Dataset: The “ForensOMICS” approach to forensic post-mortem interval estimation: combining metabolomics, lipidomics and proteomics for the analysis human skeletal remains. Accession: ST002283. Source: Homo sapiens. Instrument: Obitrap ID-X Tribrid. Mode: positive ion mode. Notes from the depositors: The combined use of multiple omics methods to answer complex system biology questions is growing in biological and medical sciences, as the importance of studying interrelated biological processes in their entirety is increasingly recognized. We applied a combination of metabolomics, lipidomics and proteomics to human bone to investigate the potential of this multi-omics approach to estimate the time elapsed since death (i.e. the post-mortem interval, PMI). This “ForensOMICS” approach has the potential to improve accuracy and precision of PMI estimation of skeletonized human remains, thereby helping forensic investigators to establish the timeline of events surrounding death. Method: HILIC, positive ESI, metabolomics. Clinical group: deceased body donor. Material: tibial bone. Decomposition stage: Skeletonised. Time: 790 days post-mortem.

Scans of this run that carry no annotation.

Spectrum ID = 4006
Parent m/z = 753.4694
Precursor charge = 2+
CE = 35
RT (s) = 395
133.0853,999
173.4643,983
173.4546,336
177.1114,335
199.1244,254
221.1377,216
1225.7478,152
1180.7244,150
1249.2155,130
1414.4619,123
318.9204,106
277.8510,100
162.5301,96
160.4041,87
147.4110,87
159.8841,81
133.9301,79
142.0408,74
148.5826,71

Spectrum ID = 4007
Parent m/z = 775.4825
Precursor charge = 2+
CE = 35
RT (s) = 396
173.4585,999
133.0852,735
177.1114,274
221.1375,234
683.8834,172
1036.2826,160
397.2436,155
155.0987,147
668.8115,146
796.1975,144
1105.6436,144
1136.6906,137
298.9502,129
293.5537,128
260.4134,125
194.8792,124
212.3662,111
165.4582,111
157.4474,97
133.8581,84

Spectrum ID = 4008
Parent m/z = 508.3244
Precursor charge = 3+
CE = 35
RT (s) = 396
173.4583,999
133.0853,833
177.1114,559
491.4283,325
221.1367,255
239.1480,197
265.1618,164
680.6953,139
695.5462,129
199.1244,127
587.9822,126
671.0467,123
206.0297,122
365.5840,121
890.4891,121
309.1896,113
646.0319,105
223.5605,105
184.0175,103
196.3460,100
198.1706,94
219.9253,92

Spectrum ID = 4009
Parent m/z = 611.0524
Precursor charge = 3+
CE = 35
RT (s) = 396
570.7111,999
177.1112,953
221.1377,810
173.4608,718
147.3587,518
147.3517,441
147.3681,439
784.4916,432
496.7115,401
147.3860,372
1707.1962,365
147.3425,351
199.1243,348
856.6639,347
235.3642,335
363.8360,332
311.1260,329
147.3767,321
306.6008,309
243.1515,299
285.2840,298
211.6863,280

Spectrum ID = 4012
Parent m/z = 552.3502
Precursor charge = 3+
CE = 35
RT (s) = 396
173.4636,999
177.1114,773
221.1375,438
535.4551,377
173.4538,243
723.4362,164
199.1248,163
910.7134,148
251.6639,143
437.8130,142
787.6996,135
1045.2343,133
433.8627,125
464.1176,125
409.2411,118
539.1743,117
192.9021,116
151.7656,113
148.7947,91
144.7068,90

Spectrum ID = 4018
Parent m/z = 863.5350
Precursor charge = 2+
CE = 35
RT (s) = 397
173.4631,999
173.4538,153
177.1115,109
788.2545,95
868.8132,84
1165.1359,82
243.4536,76
180.6424,74
378.2747,69
342.2672,66
214.8992,66
186.2217,62
211.7880,59

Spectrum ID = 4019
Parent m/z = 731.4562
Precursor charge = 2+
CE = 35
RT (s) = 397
133.0852,999
177.1113,517
221.1372,352
173.4643,313
1239.7488,144
1393.6190,137
190.9858,128
219.1705,113
260.9250,112
215.2871,105
230.0055,103
151.7616,101
166.2389,95
161.5585,89
137.7693,87
130.6376,84

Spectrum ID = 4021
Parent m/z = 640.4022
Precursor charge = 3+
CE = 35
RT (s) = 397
623.5045,999
173.4623,699
1890.9869,471
829.2385,463
946.8937,462
1185.7220,455
177.1112,450
608.3152,421
324.8824,411
1755.0240,410
266.1675,383
187.5694,347
158.0078,333
160.6081,277

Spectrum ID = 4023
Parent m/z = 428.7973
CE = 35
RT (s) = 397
70.0648,999
151.1785,596
85.8872,525
68.0167,505
395.1952,502
394.2029,468
224.8731,461
97.9573,449
279.8398,448
269.1712,444
132.9867,440

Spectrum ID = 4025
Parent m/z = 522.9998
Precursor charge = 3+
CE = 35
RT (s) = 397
133.0852,999
177.1113,539
221.1373,444
173.4593,315
811.4864,183
353.2169,167
265.1630,165
199.1248,148
846.8138,148
1556.9725,146
767.4700,140
861.5400,134
1547.9423,133
1219.6165,124
312.3880,124
787.7122,122
733.0523,119
243.1497,116
136.5021,112
147.6890,107
131.0693,107
154.1897,101

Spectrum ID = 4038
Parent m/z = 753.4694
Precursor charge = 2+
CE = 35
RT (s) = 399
133.0852,999
177.1113,511
147.3547,252
147.3645,240
173.4625,238
221.1373,237
147.3730,178
353.2154,176
397.2424,174
811.7884,169
229.6508,168
199.1247,152
177.0083,143
389.3957,141
175.0954,138
147.3364,134
192.7842,128
227.4753,124
215.8895,123
211.4702,121
147.3820,121
189.7594,114

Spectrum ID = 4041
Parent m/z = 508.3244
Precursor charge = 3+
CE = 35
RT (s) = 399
133.0852,999
173.4617,996
491.4301,365
177.1113,361
221.1376,323
199.1241,160
1453.2042,136
305.3552,131
1347.3888,131
1458.1494,128
353.2151,125
1186.4031,121
1005.3095,116
461.9225,109
173.0401,104
211.7379,102
213.1958,92
177.6132,87
153.9365,79
133.7218,73
129.5257,71

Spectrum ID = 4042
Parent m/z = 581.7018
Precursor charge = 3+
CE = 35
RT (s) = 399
173.4579,999
177.1114,368
221.1377,303
173.4674,265
537.5323,190
570.3541,156
282.2784,149
199.1247,137
243.1513,135
441.2685,109
196.7242,109
1699.3607,106
933.7108,99
264.1913,98
384.2211,92
198.9230,89
163.0412,84
244.0049,84
195.1845,77
154.6670,76
197.7124,76
153.9781,76

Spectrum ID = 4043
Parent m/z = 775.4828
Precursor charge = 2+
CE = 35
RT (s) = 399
173.4613,999
133.0852,592
177.1112,357
960.5884,122
767.4715,121
592.5794,107
343.1601,103
549.2606,99
161.2608,97
734.0133,92
131.0697,90
322.2076,89
219.9431,89
155.0982,87
247.1204,85
199.1240,77
186.2682,77
176.4106,76

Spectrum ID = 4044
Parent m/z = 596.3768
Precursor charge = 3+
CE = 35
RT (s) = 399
579.4805,999
177.1114,955
199.1241,629
173.4633,617
147.3550,539
221.1373,538
147.3637,482
147.3726,353
147.3463,340
390.0931,330
1326.2421,326
155.0982,321
1053.6659,319
228.3507,301
219.7588,295
705.7769,290
147.3371,266
166.0014,244
147.2730,232
147.3901,228

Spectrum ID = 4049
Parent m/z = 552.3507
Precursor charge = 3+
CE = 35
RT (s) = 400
177.1112,999
535.4549,654
221.1373,494
173.4606,382
147.3634,307
147.3539,274
155.0981,237
1053.7495,235
199.1239,229
872.5352,219
398.2136,204
147.3460,195
147.3804,190
147.3714,183
295.1526,180
545.5767,169
538.0128,162
189.3636,152
184.0605,147
176.4440,138
157.7916,135
160.4595,129

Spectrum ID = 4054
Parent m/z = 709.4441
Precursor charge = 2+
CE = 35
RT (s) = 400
133.0852,999
177.1114,430
664.4531,388
496.2682,300
173.4619,294
147.3598,275
221.1375,183
552.3293,169
175.0958,147
147.3411,144
493.9528,140
277.1625,138
147.3507,137
608.3951,135
1375.4308,128
342.2183,121
147.3678,120
577.7047,120
200.9881,119
472.5943,117
746.9161,112
414.2298,110

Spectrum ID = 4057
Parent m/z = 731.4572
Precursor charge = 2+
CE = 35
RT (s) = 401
173.4643,999
133.0853,788
221.1376,360
173.4547,341
177.1112,279
1092.7845,126
246.5479,123
1075.6517,118
309.1903,116
289.5596,114
292.9288,114
1133.0374,112
259.6311,108
831.2385,102
271.5547,98
146.0935,94
133.2209,88
139.0298,84

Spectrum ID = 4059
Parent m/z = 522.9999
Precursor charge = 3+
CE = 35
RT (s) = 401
133.0853,999
177.1113,437
221.1373,375
199.1240,250
173.4564,203
173.4650,193
679.4098,162
560.3695,153
331.8455,134
890.4050,132
397.2418,131
617.7593,131
777.7791,129
218.3739,121
175.0953,117
256.8344,111
231.7894,110
177.7504,109
251.7747,105
176.3401,103
137.5438,92

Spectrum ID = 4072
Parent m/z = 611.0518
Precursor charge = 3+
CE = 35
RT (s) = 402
177.1116,999
147.3585,741
221.1380,591
570.7136,565
147.3493,521
496.7104,436
173.4586,414
404.8629,413
147.3760,401
318.7908,392
566.5666,379
147.3416,373
176.3327,371
1665.0223,354
508.4181,348
147.3672,340
629.9941,339
1412.7859,329
960.8979,328
533.6992,321
377.9984,307
220.4088,306

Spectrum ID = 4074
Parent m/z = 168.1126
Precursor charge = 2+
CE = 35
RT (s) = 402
168.1123,999
173.4610,877
96.0802,263
245.2441,218
212.6322,212
182.9132,203
147.3449,196
70.0647,195
67.2950,194
73.4095,193
235.2822,193
71.5985,192
105.0497,191
74.4411,191
287.9716,189
66.6828,179
246.8011,179
159.8992,178
256.9733,175
103.2871,174
195.6630,173
72.9128,172

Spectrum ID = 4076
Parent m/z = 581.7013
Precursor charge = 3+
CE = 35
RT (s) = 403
173.4587,999
282.2786,437
177.1113,427
537.5336,399
960.5882,222
997.6218,183
353.2161,180
638.2958,175
1737.9449,170
221.1369,165
662.1508,164
251.6649,156
242.4347,155
143.9050,138

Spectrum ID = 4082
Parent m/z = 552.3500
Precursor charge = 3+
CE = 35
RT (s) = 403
173.4642,999
177.1112,739
535.4542,495
173.4551,332
221.1373,286
199.1243,281
1442.4185,206
285.5146,193
407.0583,168
265.1634,167
753.4805,164
243.1504,162
165.0952,162
155.0976,160
188.6458,151
358.3179,149
215.7127,142
172.3390,142
211.4041,137
143.6865,128
166.5896,122

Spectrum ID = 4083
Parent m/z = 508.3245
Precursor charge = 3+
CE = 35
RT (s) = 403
133.0851,999
177.1110,371
491.4285,333
221.1373,263
173.4624,242
199.1247,232
147.3640,183
463.4002,179
1474.2357,175
147.3547,174
239.1477,172
147.3731,159
407.9990,149
518.1030,146
279.0526,128
147.3455,128
195.4544,122
227.4818,121
296.5762,117
301.7309,114
180.7587,113
206.6654,109

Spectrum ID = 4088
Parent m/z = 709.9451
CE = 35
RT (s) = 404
89.0599,999
133.0863,591
177.1127,299
87.0442,216
496.2718,210
664.4595,151
221.1387,111
608.3962,106
157.0066,95
308.3645,92
202.8590,91
115.0756,90
124.0806,87
616.1609,87
144.0718,82
490.9142,80
312.9925,78
90.1051,77
192.9581,77
554.0187,74
134.9150,71
455.8508,70

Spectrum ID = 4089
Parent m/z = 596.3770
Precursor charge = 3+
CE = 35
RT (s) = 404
177.1114,999
579.4820,852
221.1376,687
147.3607,485
173.4621,479
147.3515,434
147.3433,399
1150.4224,314
282.1901,307
305.5975,286
177.6757,282
205.6957,261
293.8846,250
156.8877,240
146.0928,234
199.1239,232
147.3692,226
220.3985,218
208.5363,218
229.6511,218
193.9492,217
166.7453,215

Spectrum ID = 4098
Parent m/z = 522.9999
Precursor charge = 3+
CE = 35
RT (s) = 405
133.0853,999
177.1114,719
173.4581,555
221.1375,365
199.1244,235
425.4767,191
243.1534,176
1128.7773,168
213.3185,168
175.0958,165
463.7686,160
317.3663,154
284.1669,142
278.9901,135
243.0667,134
216.2891,128
144.0104,117
169.0402,114
136.6348,108
140.9252,99

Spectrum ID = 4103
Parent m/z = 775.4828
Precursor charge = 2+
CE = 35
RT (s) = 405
173.4570,999
133.0851,678
173.4666,579
177.1111,419
221.1376,343
413.2232,134
449.7636,132
1110.3031,130
957.2772,129
1054.8864,126
248.7465,123
284.8888,121
243.1505,121
272.0717,119
416.0118,118
370.1331,117
415.2496,114
210.7866,110
204.5391,108
265.1620,103
243.8886,101
218.9759,98

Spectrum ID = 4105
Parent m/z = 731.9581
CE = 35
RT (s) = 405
89.0599,999
133.0863,514
177.1125,230
89.0565,167
87.0442,158
221.1382,115
628.1413,80
685.8837,80
212.8170,79
112.0999,77
103.0582,72
99.1120,72

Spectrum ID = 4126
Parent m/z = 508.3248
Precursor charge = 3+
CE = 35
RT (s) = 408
133.0852,999
173.4657,611
173.4561,585
177.1113,528
491.4291,416
221.1377,379
199.1247,224
1105.7535,160
943.2228,147
270.3435,138
343.4864,137
160.6765,133
341.0330,126
396.7786,123
179.4311,121
345.0862,121
337.1156,121
279.9182,120
163.0541,117
229.5070,115
180.4042,112
173.1863,109

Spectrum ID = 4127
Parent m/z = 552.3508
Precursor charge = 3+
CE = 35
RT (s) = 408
173.4635,999
177.1113,256
535.4512,250
199.1243,165
221.1376,162
1225.7517,141
512.9762,132
428.2746,130
206.5697,125
353.2145,125
176.8974,118
362.5049,115
213.7050,107
152.3450,104
175.8963,96
173.7815,95
139.4116,85

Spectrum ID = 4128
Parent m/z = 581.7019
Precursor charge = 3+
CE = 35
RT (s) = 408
177.1114,999
537.5345,669
173.4598,596
147.3579,575
282.2788,565
221.1371,427
147.3666,418
147.3488,415
147.3749,409
199.1245,330
1300.8925,310
515.5273,302
271.1081,298
524.9950,290
293.1966,286
424.8093,282
1147.8816,280
147.3835,278
362.9908,277
147.3412,260
211.8229,254
146.0934,249

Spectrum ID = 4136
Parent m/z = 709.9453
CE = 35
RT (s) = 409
89.0599,999
133.0863,793
664.4603,352
177.1125,321
87.0442,246
199.1262,219
496.2715,147
299.9514,102
503.8133,100
414.1146,97
221.1386,97
131.0706,93
520.6727,92
661.3704,91
588.2141,91
368.3860,87
176.9856,82
97.8668,80
213.9886,80

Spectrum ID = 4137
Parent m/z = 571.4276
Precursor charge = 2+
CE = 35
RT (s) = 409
173.4637,999
133.0851,465
177.1114,367
173.4546,215
199.1242,139
187.4669,126
261.3500,126
155.0986,123
145.4162,117
128.6734,104
111.4659,97
125.4864,95
127.2498,89
126.2681,89
108.6264,87
114.7472,82
114.5594,70

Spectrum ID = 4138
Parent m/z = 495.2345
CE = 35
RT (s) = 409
471.7940,999
318.7909,916
363.7886,701
489.8045,576
308.8064,527
336.8014,523
408.7862,443
381.7995,367
291.8038,325
426.7963,296
208.8820,183
325.8093,166
397.7942,161
319.7966,147
290.7961,143
246.8065,140
359.8177,135
263.8089,126
472.7963,118
136.0752,111
183.0838,103
280.8665,101

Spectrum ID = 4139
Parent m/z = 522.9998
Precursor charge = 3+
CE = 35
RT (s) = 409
133.0852,999
173.4630,428
177.1112,411
147.3541,329
147.3635,325
221.1375,304
147.3722,296
147.3454,226
265.1638,220
1181.2517,215
503.4283,186
360.0846,185
1422.1305,182
1543.6302,172
398.6290,169
162.6960,157
147.3806,144
147.3359,143
185.2720,129
174.1905,123
144.7349,113
135.7985,98

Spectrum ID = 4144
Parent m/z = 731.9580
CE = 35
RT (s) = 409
89.0598,999
133.0861,748
87.0441,286
177.1121,223
221.1380,196
278.1245,98
479.0569,97
634.5346,92
114.9971,90

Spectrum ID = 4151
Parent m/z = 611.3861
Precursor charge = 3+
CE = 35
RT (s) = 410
177.1115,999
221.1372,972
147.3582,682
570.7114,567
173.4583,550
147.3505,524
147.3667,519
566.5695,482
588.7233,446
147.3417,436
590.5172,433
1601.5398,407
1102.5079,404
1203.1925,403
1279.2469,398
480.7170,395
1537.9159,385
199.1248,382
147.3751,374
173.4657,371
501.6786,360
302.7752,347

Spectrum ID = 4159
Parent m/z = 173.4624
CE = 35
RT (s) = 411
84.8836,999
73.8899,950
132.9367,922
109.9822,874
58.8965,820
61.9871,779

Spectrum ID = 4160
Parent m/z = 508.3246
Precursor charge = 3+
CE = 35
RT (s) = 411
173.4620,999
133.0853,571
177.1113,368
491.4294,363
221.1374,294
199.1247,176
883.9399,133
239.1491,124
1024.0675,118
262.3685,114
155.0987,108
170.4952,103
192.8231,99
194.2194,90
147.8946,79

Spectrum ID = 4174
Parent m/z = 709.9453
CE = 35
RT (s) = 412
89.0599,999
133.0862,628
177.1126,233
87.0441,188
496.2694,167
221.1388,160
664.4569,127
363.8076,106
583.4001,98
608.3946,90
138.9074,85
108.8911,85
158.0344,73

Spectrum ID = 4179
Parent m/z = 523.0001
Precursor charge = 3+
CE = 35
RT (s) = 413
173.4581,999
133.0852,743
177.1114,417
173.4672,209
1413.3372,156
1127.3654,133
310.7705,129
691.0811,129
1503.7227,127
167.6098,124
305.8306,121
513.2219,116
310.9610,114
308.7820,113
299.3266,111
131.0694,109
147.3834,108
194.2892,105
131.7993,91
132.7525,85

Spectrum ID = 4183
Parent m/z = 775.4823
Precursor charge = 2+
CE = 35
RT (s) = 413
173.4600,999
133.0853,437
177.1113,179
221.1375,121
1457.6603,102
766.9649,100
1342.5319,96
199.1248,94
309.1888,92
752.3053,87
367.9576,79
236.7571,79
399.3016,78
270.6257,76
323.8406,76
453.0946,76
767.1777,75
640.3763,73
242.0180,73
314.5509,70
570.9001,66
144.6473,62

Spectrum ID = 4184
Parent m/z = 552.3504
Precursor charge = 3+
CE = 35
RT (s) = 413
173.4618,999
177.1115,397
535.4545,271
221.1376,195
1192.5648,173
283.1726,146
656.3495,137
241.2460,121
704.5213,121
862.9149,121
468.6021,116
719.3351,110
273.4896,108
337.9303,106
172.5121,99
192.7942,97
217.4255,97
140.4185,96
183.3082,95
175.3551,95

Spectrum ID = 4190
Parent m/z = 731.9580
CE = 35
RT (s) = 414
89.0598,999
133.0862,630
87.0441,341
177.1128,247
221.1389,210
95.0494,107
199.1254,104
323.3180,95
502.0768,94
339.7096,91
422.9917,91
255.7527,89
276.8884,82

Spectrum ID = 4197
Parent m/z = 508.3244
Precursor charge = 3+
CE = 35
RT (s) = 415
133.0851,999
177.1112,691
491.4285,646
147.3478,542
147.3571,526
173.4637,481
147.3400,362
147.3752,353
586.9744,353
147.3664,334
173.4560,288
676.5522,281
548.4745,279
716.6901,260
429.4811,255
223.3960,245
203.7194,240
250.8619,231
220.4478,222
190.4902,210
162.5008,207
145.7451,190

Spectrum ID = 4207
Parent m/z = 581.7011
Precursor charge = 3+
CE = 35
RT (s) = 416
173.4566,999
173.4663,688
537.5336,552
177.1112,416
199.1244,380
221.1381,365
299.3045,336
282.2783,335
640.8817,206
907.9561,192
246.1220,182
573.5084,177
215.3966,175
229.6488,168
333.3160,166
155.4091,164
233.9489,155
159.9837,155
176.0465,147
152.1414,131

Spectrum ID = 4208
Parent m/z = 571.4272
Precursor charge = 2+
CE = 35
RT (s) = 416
133.0853,999
177.1114,636
173.4617,465
283.1746,292
147.3634,278
147.3539,276
785.4871,248
147.3448,224
147.3348,223
447.3692,209
802.6290,196
147.3725,191
191.8468,184
147.3826,183
495.2758,182
147.3270,181
180.3973,180
509.1512,178
198.0889,164
288.5312,163
113.5891,142
133.5502,123

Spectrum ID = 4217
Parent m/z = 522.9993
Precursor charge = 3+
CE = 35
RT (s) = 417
173.4637,999
133.0852,864
221.1373,384
177.1110,283
199.1243,250
173.4549,198
1456.4271,181
1227.5720,157
836.8589,155
1118.6038,152
592.0892,152
570.0022,148
371.2296,147
679.4106,147
418.0550,146
819.2114,141
225.1955,141
290.5759,137
266.3227,116
144.9576,106
169.6291,104
134.1420,92

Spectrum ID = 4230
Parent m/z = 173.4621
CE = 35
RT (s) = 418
173.4597,999
146.8978,610
71.3461,596
64.6194,585
56.3174,562
81.6029,558
64.8479,551
96.8048,548
56.5415,528
77.1133,524

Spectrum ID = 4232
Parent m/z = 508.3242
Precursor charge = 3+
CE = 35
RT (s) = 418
133.0852,999
177.1114,624
491.4308,363
173.4638,345
147.3640,290
221.1374,282
828.5083,259
147.3536,207
354.8114,206
147.3728,205
355.7781,201
147.3442,200
691.3874,197
247.8704,169
173.4564,168
278.4435,166
215.1781,160
386.8944,160
147.3347,129

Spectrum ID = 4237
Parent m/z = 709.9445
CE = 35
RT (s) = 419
89.0599,999
133.0864,538
177.1119,274
664.4600,270
87.0439,258
608.3957,208
496.2701,203
192.1805,151
495.2672,146
428.4958,133
221.1387,132
601.2754,131
180.8421,119
592.4203,119
360.7224,113
162.1353,108
112.8837,106
244.1358,105
97.8638,102

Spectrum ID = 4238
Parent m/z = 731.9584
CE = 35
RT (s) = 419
89.0598,999
133.0863,797
87.0442,386
177.1123,232
625.2845,117
179.1795,114
622.4736,113
537.8934,103
262.9918,100
221.1386,99
82.9340,95
164.9831,92

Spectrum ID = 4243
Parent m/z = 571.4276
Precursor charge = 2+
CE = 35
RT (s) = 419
173.4611,999
133.0852,453
563.4130,170
177.1112,133
1130.6760,132
1125.5116,126
921.4714,118
254.0506,115
1017.9739,112
595.0901,111
345.0007,108
166.7355,105
298.1233,101
143.1637,86
143.0787,81
121.4410,80
120.3597,77

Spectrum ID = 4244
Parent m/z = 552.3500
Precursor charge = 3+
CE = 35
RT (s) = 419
221.1375,999
177.1114,959
147.3466,533
173.4636,517
147.3551,512
535.4543,469
147.3645,463
147.3813,455
147.3738,411
861.5165,357
679.6299,301
531.2665,298
147.3211,287
173.4564,281
448.7401,270
238.9138,270
147.3385,269
211.9520,266
197.9360,244
210.4999,243
154.0042,238
147.3297,225

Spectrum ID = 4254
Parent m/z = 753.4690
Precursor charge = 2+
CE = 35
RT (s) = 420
173.4657,999
133.0853,904
173.4559,822
177.1117,486
789.2437,240
221.1374,213
947.9506,206
823.4819,204
359.1012,200
208.9531,195
217.7198,191
196.3392,175
142.3720,148

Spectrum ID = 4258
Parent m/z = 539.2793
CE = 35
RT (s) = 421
89.0592,999
330.8435,626
133.0854,573
257.9316,424
73.0280,418
140.0700,409
513.6942,378
418.0942,376
119.8760,375
426.8745,362
153.0348,353
155.0974,340
368.6593,309

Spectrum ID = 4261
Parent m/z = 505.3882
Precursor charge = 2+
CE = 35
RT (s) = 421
173.4636,999
133.0851,489
362.2230,192
173.4546,183
652.9203,140
221.1378,140
414.8255,114
415.8034,114
177.1115,111
425.8647,110
394.8214,107
275.2056,106
851.0380,105
480.2855,104
199.1248,99
484.9478,97
348.7836,93
311.9489,90
180.8420,89
124.0801,83
134.5263,81
131.1209,79

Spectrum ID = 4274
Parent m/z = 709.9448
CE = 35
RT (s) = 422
89.0598,999
133.0863,727
87.0441,256
496.2711,237
177.1126,235
664.4597,186
221.1391,132
495.2680,123
705.3197,96
397.7771,92
699.1713,91
304.3705,90
294.1134,89
538.1148,89
183.1844,88
199.1257,84
108.9336,82
588.0848,79
280.8968,78
95.9197,75

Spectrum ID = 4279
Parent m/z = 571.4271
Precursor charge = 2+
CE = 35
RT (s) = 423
173.4632,999
133.0853,509
177.1117,251
173.4540,235
1050.7874,176
702.5069,156
563.4163,153
815.8145,140
343.6546,138
697.3875,123
542.2054,118
158.1266,117
696.8616,111
221.2424,111
363.0134,109
204.4175,109
134.0885,107
239.4077,104
111.5334,96
132.8651,79
110.0057,78
107.5235,77
